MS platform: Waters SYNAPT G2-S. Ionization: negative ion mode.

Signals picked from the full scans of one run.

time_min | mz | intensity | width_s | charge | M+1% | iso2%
7.54 | 515.129 | 6.0e2 | 32 | - | - | -
7.54 | 363.180 | 5.3e2 | 42 | - | - | -
7.54 | 451.085 | 5.2e2 | 28 | - | - | -
7.54 | 257.175 | 5.1e2 | 20 | - | - | -
7.54 | 246.575 | 4.0e2 | 60 | - | - | -
7.54 | 268.867 | 3.5e2 | 48 | - | - | -
7.54 | 471.296 | 3.1e2 | 37 | - | - | -
7.54 | 483.294 | 2.8e2 | 37 | - | - | -
7.59 | 539.248 | 1.6e3 | 17 | - | - | -
7.59 | 361.221 | 1.2e3 | 12 | - | - | -
7.59 | 225.060 | 1.1e3 | 35 | - | - | -
7.59 | 381.227 | 8.7e2 | 20 | - | - | -
7.59 | 371.206 | 5.8e2 | 32 | - | - | -
7.59 | 146.923 | 4.0e2 | 20 | - | - | -
7.59 | 559.312 | 4.0e2 | 20 | - | - | -
7.59 | 324.171 | 3.6e2 | 24 | - | - | -
7.59 | 325.146 | 3.0e2 | 20 | - | - | -
7.67 | 327.186 | 1.5e3 | 28 | - | - | -
7.67 | 391.176 | 1.2e3 | 25 | - | - | -
7.67 | 397.185 | 1.1e3 | 20 | - | - | -
7.67 | 190.928 | 4.1e2 | 150 | - | - | -
7.67 | 394.889 | 3.3e2 | 85 | - | - | -
7.67 | 291.200 | 3.2e2 | 37 | - | - | -
7.67 | 196.984 | 2.1e2 | 33 | - | - | -
7.73 | 425.216 | 8.3e2 | 15 | - | - | -
7.73 | 425.254 | 4.5e2 | 15 | - | - | -
7.73 | 118.933 | 3.7e2 | 113 | - | - | -
7.79 | 177.903 | 4.8e2 | 150 | - | - | -
7.79 | 568.962 | 4.4e2 | 15 | - | - | -
7.79 | 341.178 | 2.8e2 | 37 | - | - | -
7.79 | 172.957 | 2.1e2 | 32 | - | - | -
7.87 | 465.210 | 1.1e3 | 20 | - | - | -
7.87 | 493.115 | 6.8e2 | 12 | - | - | -
7.87 | 612.952 | 2.9e2 | 15 | - | - | -
7.93 | 258.915 | 2.9e2 | 28 | - | - | -
8.01 | 561.142 | 9.7e2 | 17 | - | - | -
8.01 | 327.162 | 5.1e2 | 23 | - | - | -
8.01 | 192.928 | 4.6e2 | 135 | - | - | -
8.01 | 150.915 | 4.0e2 | 73 | - | - | -
8.01 | 289.618 | 3.6e2 | 52 | - | - | -
8.01 | 231.931 | 2.2e2 | 44 | - | - | -
8.06 | 288.619 | 2.0e3 | 57 | - | - | -
8.06 | 599.317 | 1.5e3 | 65 | 1 | 26 | -
8.06 | 557.199 | 8.3e2 | 20 | - | - | -
8.06 | 279.613 | 6.4e2 | 57 | - | - | -
8.06 | 174.864 | 6.2e2 | 89 | - | - | -
8.06 | 197.027 | 3.9e2 | 37 | - | - | -
8.06 | 129.976 | 3.3e2 | 60 | - | - | -
8.06 | 387.219 | 2.3e2 | 23 | - | - | -
8.14 | 379.218 | 2.4e2 | 33 | - | - | -
8.14 | 325.230 | 2.1e2 | 20 | - | - | -
8.20 | 337.183 | 1.3e3 | 53 | 1 | 20 | -
8.20 | 529.145 | 8.2e2 | 32 | - | - | -
8.20 | 473.114 | 6.8e2 | 28 | - | - | -
8.20 | 471.112 | 5.0e2 | 44 | - | - | -
8.20 | 597.132 | 4.0e2 | 33 | - | - | -
8.20 | 294.830 | 3.9e2 | 73 | - | - | -
8.20 | 102.949 | 3.8e2 | 52 | - | - | -
8.20 | 533.088 | 3.6e2 | 33 | - | - | -
8.20 | 222.840 | 2.5e2 | 28 | - | - | -
8.20 | 158.869 | 2.0e2 | 52 | - | - | -
8.26 | 315.253 | 2.0e3 | 33 | - | - | -
8.26 | 673.353 | 1.2e3 | 20 | 1 | 42 | -
8.26 | 461.157 | 1.1e3 | 37 | 1 | 29 | -
8.26 | 425.107 | 1.0e3 | 37 | - | - | -
8.26 | 541.100 | 5.3e2 | 15 | - | - | -
8.26 | 383.138 | 5.3e2 | 28 | - | - | -
8.26 | 225.061 | 4.7e2 | 24 | - | - | -
8.26 | 493.094 | 4.7e2 | 45 | - | - | -
8.26 | 119.050 | 3.8e2 | 25 | - | - | -
8.26 | 665.116 | 2.6e2 | 28 | - | - | -
8.26 | 101.924 | 1.7e2 | 28 | - | - | -
8.34 | 641.350 | 1.6e3 | 20 | - | - | -
8.34 | 609.344 | 1.3e3 | 13 | - | - | -
8.34 | 497.141 | 8.9e2 | 17 | - | - | -
8.34 | 393.102 | 7.9e2 | 20 | - | - | -
8.34 | 371.241 | 5.0e2 | 24 | - | - | -
8.34 | 411.239 | 3.5e2 | 40 | - | - | -
8.34 | 311.222 | 2.8e2 | 33 | - | - | -
8.34 | 601.077 | 2.8e2 | 17 | - | - | -
8.34 | 509.284 | 2.8e2 | 20 | - | - | -
8.34 | 385.139 | 2.7e2 | 25 | - | - | -
8.34 | 298.153 | 1.7e2 | 37 | - | - | -
8.40 | 429.153 | 1.1e3 | 17 | - | - | -
8.40 | 351.135 | 5.9e2 | 25 | - | - | -
8.40 | 441.108 | 5.8e2 | 17 | - | - | -
8.40 | 409.144 | 4.8e2 | 28 | - | - | -
8.40 | 295.135 | 4.4e2 | 37 | - | - | -
8.40 | 383.143 | 4.4e2 | 57 | - | - | -
8.40 | 377.139 | 3.7e2 | 28 | - | - | -
8.40 | 509.094 | 3.3e2 | 17 | - | - | -
8.40 | 325.758 | 3.0e2 | 28 | - | - | -
8.40 | 196.904 | 2.8e2 | 53 | - | - | -
8.40 | 463.105 | 2.5e2 | 25 | - | - | -
8.40 | 303.199 | 2.3e2 | 60 | - | - | -
8.40 | 251.131 | 2.2e2 | 20 | - | - | -
8.48 | 271.228 | 9.9e2 | 48 | - | - | -
8.48 | 100.926 | 6.0e2 | 50 | - | - | -
8.48 | 375.180 | 2.8e2 | 28 | - | - | -
8.48 | 325.859 | 2.4e2 | 52 | - | - | -
8.54 | 224.062 | 7.0e2 | 24 | - | - | -
8.54 | 444.253 | 6.2e2 | 17 | - | - | -
8.54 | 353.178 | 3.8e2 | 17 | - | - | -
8.54 | 295.138 | 3.0e2 | 32 | - | - | -
8.54 | 530.146 | 2.8e2 | 48 | - | - | -
8.62 | 653.297 | 7.1e2 | 15 | - | - | -
8.62 | 218.853 | 3.0e2 | 88 | - | - | -
8.68 | 266.150 | 6.5e2 | 109 | - | - | -
8.68 | 354.828 | 4.9e2 | 50 | - | - | -
8.68 | 176.859 | 3.5e2 | 44 | - | - | -
8.73 | 553.264 | 2.0e3 | 15 | 1 | 28 | -
8.73 | 313.237 | 7.5e2 | 20 | - | - | -
8.73 | 269.211 | 4.7e2 | 48 | - | - | -
8.73 | 309.195 | 2.7e2 | 24 | - | - | -
8.81 | 337.204 | 1.4e3 | 32 | - | - | -
8.81 | 371.243 | 1.2e3 | 17 | - | - | -
8.81 | 279.163 | 7.3e2 | 52 | - | - | -
8.81 | 343.248 | 5.2e2 | 25 | - | - | -
8.81 | 365.235 | 3.2e2 | 37 | - | - | -
8.81 | 524.297 | 3.2e2 | 28 | - | - | -
8.81 | 239.075 | 3.1e2 | 70 | - | - | -
8.81 | 439.231 | 2.5e2 | 21 | - | - | -
8.87 | 437.265 | 2.5e2 | 45 | - | - | -
8.87 | 262.911 | 2.5e2 | 37 | - | - | -
8.87 | 381.232 | 2.3e2 | 45 | - | - | -
8.95 | 597.291 | 1.4e3 | 17 | - | - | -
8.95 | 309.173 | 9.9e2 | 70 | - | - | -
8.95 | 305.176 | 7.5e2 | 28 | - | - | -
8.95 | 425.109 | 6.8e2 | 25 | - | - | -
8.95 | 330.898 | 5.1e2 | 37 | - | - | -
8.95 | 295.227 | 3.5e2 | 25 | - | - | -
8.95 | 351.219 | 3.1e2 | 28 | - | - | -
9.01 | 260.916 | 3.4e2 | 125 | - | - | -
9.09 | 264.160 | 1.1e3 | 12 | - | - | -
9.09 | 599.319 | 7.9e2 | 48 | - | - | -
9.09 | 328.903 | 7.3e2 | 70 | - | - | -
9.09 | 322.213 | 4.9e2 | 69 | - | - | -
9.09 | 437.222 | 4.2e2 | 32 | - | - | -
9.09 | 641.318 | 4.0e2 | 17 | - | - | -
9.09 | 473.282 | 2.4e2 | 40 | - | - | -
9.15 | 618.959 | 7.4e2 | 20 | - | - | -
9.15 | 662.948 | 5.1e2 | 20 | - | - | -
9.15 | 464.878 | 3.0e2 | 72 | - | - | -
9.21 | 617.353 | 1.5e3 | 32 | 1 | 40 | -
9.21 | 160.936 | 3.9e2 | 122 | - | - | -
9.21 | 408.185 | 2.9e2 | 32 | - | - | -
9.21 | 395.246 | 2.7e2 | 65 | - | - | -
9.29 | 617.357 | 1.4e3 | 32 | 1 | 41 | -
9.29 | 520.906 | 7.2e2 | 25 | - | - | -
9.29 | 412.864 | 3.2e2 | 29 | - | - | -
9.29 | 239.066 | 2.1e2 | 74 | - | - | -
9.35 | 661.381 | 6.9e2 | 25 | - | - | -
9.35 | 396.890 | 6.7e2 | 65 | - | - | -
9.35 | 510.880 | 5.6e2 | 37 | - | - | -
9.35 | 394.890 | 3.8e2 | 64 | - | - | -
9.35 | 142.927 | 3.1e2 | 29 | - | - | -
9.43 | 353.216 | 5.8e2 | 69 | - | - | -
9.43 | 730.729 | 5.0e2 | 24 | - | - | -
9.43 | 798.713 | 4.8e2 | 29 | - | - | -
9.43 | 195.906 | 3.6e2 | 170 | - | - | -
9.43 | 101.924 | 3.4e2 | 69 | - | - | -
9.43 | 254.851 | 3.1e2 | 29 | - | - | -
9.43 | 750.794 | 2.9e2 | 37 | - | - | -
9.43 | 468.726 | 2.8e2 | 32 | - | - | -
9.43 | 154.947 | 2.7e2 | 90 | - | - | -
9.43 | 378.275 | 2.5e2 | 57 | - | - | -
9.49 | 199.851 | 1.5e3 | 42 | - | - | -
9.49 | 545.277 | 1.2e3 | 29 | - | - | -
9.49 | 338.761 | 9.4e2 | 42 | - | - | -
9.49 | 300.810 | 9.2e2 | 37 | - | - | -
9.49 | 494.819 | 8.9e2 | 65 | - | - | -
9.49 | 217.853 | 7.5e2 | 45 | - | - | -
9.49 | 630.793 | 7.3e2 | 54 | - | - | -
9.49 | 264.856 | 6.7e2 | 60 | - | - | -
9.49 | 378.752 | 5.8e2 | 45 | - | - | -
9.49 | 316.780 | 5.2e2 | 29 | - | - | -
9.49 | 368.797 | 5.1e2 | 49 | - | - | -
9.49 | 214.859 | 4.6e2 | 24 | - | - | -
9.49 | 341.178 | 4.6e2 | 54 | - | - | -
9.49 | 452.758 | 4.0e2 | 50 | - | - | -
9.49 | 436.783 | 4.0e2 | 45 | - | - | -
9.49 | 428.832 | 3.7e2 | 52 | - | - | -
9.49 | 165.042 | 3.5e2 | 44 | - | - | -
9.49 | 824.723 | 3.3e2 | 50 | - | - | -
9.49 | 800.715 | 3.1e2 | 80 | - | - | -
9.49 | 218.852 | 2.9e2 | 32 | - | - | -
9.49 | 309.153 | 2.8e2 | 45 | - | - | -
9.49 | 848.724 | 2.2e2 | 52 | - | - | -
9.57 | 114.934 | 1.7e3 | 135 | - | - | -
9.57 | 206.897 | 1.7e3 | 62 | - | - | -
9.57 | 417.192 | 9.1e2 | 29 | - | - | -
9.57 | 562.807 | 8.4e2 | 49 | - | - | -
9.57 | 588.895 | 7.6e2 | 70 | - | - | -
9.57 | 184.916 | 7.1e2 | 62 | - | - | -
9.57 | 766.767 | 5.9e2 | 33 | - | - | -
9.57 | 662.737 | 5.5e2 | 60 | - | - | -
9.57 | 782.738 | 5.5e2 | 69 | - | - | -
9.57 | 400.830 | 5.0e2 | 54 | - | - | -
9.57 | 138.911 | 4.2e2 | 70 | - | - | -
9.57 | 343.873 | 4.1e2 | 69 | - | - | -
